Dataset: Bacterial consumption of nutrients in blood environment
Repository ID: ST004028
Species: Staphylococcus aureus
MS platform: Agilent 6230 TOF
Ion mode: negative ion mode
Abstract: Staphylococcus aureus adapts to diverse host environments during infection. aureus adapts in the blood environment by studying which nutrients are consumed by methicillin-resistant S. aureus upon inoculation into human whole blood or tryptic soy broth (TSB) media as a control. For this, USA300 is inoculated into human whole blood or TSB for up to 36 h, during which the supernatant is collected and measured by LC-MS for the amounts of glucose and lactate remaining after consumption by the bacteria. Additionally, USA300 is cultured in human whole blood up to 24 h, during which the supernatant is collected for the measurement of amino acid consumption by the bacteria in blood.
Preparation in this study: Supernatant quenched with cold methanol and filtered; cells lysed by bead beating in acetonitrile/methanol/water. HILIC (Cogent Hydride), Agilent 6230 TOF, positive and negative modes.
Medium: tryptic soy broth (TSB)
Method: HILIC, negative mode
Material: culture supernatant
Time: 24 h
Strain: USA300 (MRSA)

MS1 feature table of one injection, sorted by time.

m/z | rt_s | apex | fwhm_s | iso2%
208.082 | 539 | 5.9e3 | 51 | -
331.003 | 540 | 1.5e4 | 19 | -
519.241 | 540 | 9.6e3 | 28 | -
326.077 | 540 | 9.5e3 | 19 | -
182.987 | 540 | 6.3e3 | 109 | -
224.076 | 541 | 2.8e4 | 49 | -
333.007 | 541 | 1.2e4 | 20 | -
298.009 | 541 | 7.4e3 | 8 | -
129.974 | 542 | 1.2e4 | 34 | -
282.036 | 542 | 7.5e3 | 9 | -
394.064 | 542 | 5.6e3 | 20 | -
805.353 | 543 | 1.4e4 | 16 | 19
608.340 | 543 | 7.0e3 | 20 | -
318.107 | 543 | 5.5e3 | 22 | -
650.515 | 544 | 1.3e4 | 101 | -
251.100 | 544 | 7.0e3 | 35 | -
765.307 | 544 | 6.6e3 | 12 | -
284.131 | 544 | 6.6e3 | 17 | -
111.879 | 544 | 5.9e3 | 12 | -
1038.003 | 544 | 5.7e3 | 11 | -
253.093 | 545 | 2.0e4 | 29 | -
406.193 | 545 | 1.8e4 | 27 | -
310.102 | 545 | 1.3e4 | 22 | -
65.999 | 545 | 1.2e4 | 88 | -
323.134 | 545 | 6.0e3 | 12 | -
202.082 | 546 | 5.8e3 | 18 | -
775.345 | 547 | 1.6e4 | 14 | -
791.339 | 547 | 1.3e4 | 16 | 29
276.069 | 547 | 1.1e4 | 31 | -
407.191 | 547 | 5.6e3 | 7 | -
374.131 | 548 | 2.0e4 | 14 | -
796.330 | 548 | 1.1e4 | 12 | -
207.087 | 548 | 9.9e3 | 30 | -
278.090 | 548 | 8.2e3 | 21 | -
812.305 | 548 | 7.5e3 | 11 | 34
293.069 | 548 | 6.1e3 | 35 | -
86.988 | 548 | 5.2e3 | 46 | -
89.024 | 549 | 2.5e4 | 80 | -
963.550 | 549 | 1.5e4 | 22 | -
475.220 | 549 | 1.2e4 | 23 | 26
378.093 | 549 | 7.3e3 | 23 | -
90.142 | 549 | 6.8e3 | 7 | -
268.102 | 549 | 5.3e3 | 23 | -
412.091 | 549 | 5.3e3 | 11 | -
549.181 | 550 | 2.0e4 | 12 | -
389.040 | 550 | 1.0e4 | 92 | -
136.987 | 550 | 6.7e3 | 34 | -
196.025 | 550 | 6.1e3 | 78 | -
753.415 | 550 | 6.0e3 | 14 | -
487.145 | 550 | 5.3e3 | 17 | -
232.025 | 551 | 3.0e4 | 11 | -
355.196 | 551 | 9.7e3 | 16 | -
571.164 | 551 | 7.5e3 | 15 | -
589.310 | 551 | 6.9e3 | 81 | -
391.175 | 551 | 5.9e3 | 15 | -
964.554 | 552 | 8.7e3 | 24 | -
154.037 | 552 | 6.1e3 | 85 | -
351.081 | 552 | 5.8e3 | 4 | -
224.999 | 552 | 5.3e3 | 39 | -
300.013 | 553 | 2.6e4 | 11 | -
417.191 | 553 | 1.2e4 | 12 | -
200.016 | 553 | 1.2e4 | 12 | -
315.987 | 553 | 6.8e3 | 12 | -
398.153 | 554 | 3.8e4 | 11 | 11
372.136 | 554 | 1.0e4 | 10 | -
278.031 | 554 | 8.3e3 | 11 | -
90.149 | 554 | 6.4e3 | 13 | -
260.027 | 554 | 6.3e3 | 13 | -
357.174 | 554 | 6.2e3 | 8 | -
210.044 | 554 | 5.6e3 | 11 | -
532.252 | 555 | 1.8e4 | 11 | -
481.136 | 555 | 9.8e3 | 49 | -
783.352 | 555 | 8.6e3 | 10 | -
474.183 | 556 | 1.3e4 | 24 | -
611.263 | 556 | 1.1e4 | 11 | -
218.961 | 556 | 7.5e3 | 14 | -
111.879 | 556 | 6.3e3 | 11 | -
627.239 | 556 | 6.0e3 | 14 | -
487.215 | 556 | 5.4e3 | 11 | -
221.996 | 556 | 5.4e3 | 12 | -
435.199 | 557 | 3.7e4 | 10 | -
396.164 | 557 | 2.0e4 | 16 | -
529.261 | 557 | 1.0e4 | 14 | -
333.025 | 557 | 7.2e3 | 13 | -
337.124 | 557 | 7.0e3 | 20 | -
373.164 | 557 | 5.9e3 | 10 | -
679.248 | 557 | 5.6e3 | 11 | -
601.240 | 557 | 5.5e3 | 12 | 57
288.122 | 558 | 2.7e4 | 23 | -
462.186 | 558 | 8.3e3 | 13 | -
590.202 | 558 | 5.6e3 | 11 | -
544.212 | 559 | 2.6e4 | 8 | -
574.265 | 559 | 9.0e3 | 7 | -
604.241 | 559 | 5.8e3 | 8 | -
410.134 | 559 | 5.2e3 | 14 | -
388.146 | 560 | 4.2e4 | 10 | -
573.292 | 560 | 1.5e4 | 24 | -
290.119 | 560 | 1.0e4 | 37 | -
323.128 | 560 | 6.7e3 | 19 | -
90.145 | 560 | 6.5e3 | 13 | -
